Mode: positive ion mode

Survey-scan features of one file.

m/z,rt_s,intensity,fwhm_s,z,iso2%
101.068,594,2.0e1,19,-,-
174.955,594,1.7e1,13,-,-
191.175,594,1.3e1,14,-,-
100.305,594,9.8e0,4,-,-
100.400,594,7.1e0,9,-,-
265.871,595,1.1e1,8,-,-
165.986,595,9.1e0,11,-,-
100.185,595,7.7e0,7,-,-
119.957,596,1.7e1,38,-,-
243.882,597,4.3e1,33,-,-
124.958,597,1.5e1,24,-,-
183.923,597,1.2e1,11,-,-
298.862,597,1.0e1,11,-,-
147.932,598,3.0e1,9,-,-
128.951,599,2.3e1,19,-,-
189.924,599,1.4e1,11,-,-
116.972,599,1.4e1,18,-,-
112.516,599,1.1e1,8,-,-
129.126,599,6.0e0,6,-,-
102.006,600,1.1e1,12,-,-
286.902,600,8.1e0,7,-,-
253.854,600,5.1e0,8,-,-
314.904,600,4.1e0,10,-,-
135.969,601,2.2e1,10,-,-
158.001,601,1.8e1,20,-,-
183.077,601,8.1e0,7,-,-
126.967,602,1.3e1,12,-,-
181.922,603,1.9e1,9,-,-
108.514,603,1.5e1,23,-,-
293.882,603,1.1e1,7,-,-
101.246,603,8.1e0,9,-,-
100.555,603,6.5e0,11,-,-
101.608,603,5.6e0,8,-,-
142.991,604,3.1e1,18,-,-
111.519,604,2.4e1,13,-,-
391.275,604,1.8e1,8,-,-
102.094,604,1.0e1,6,-,-
100.867,604,7.0e0,6,-,-
284.907,605,9.8e0,12,-,-
179.065,605,6.1e0,7,-,-
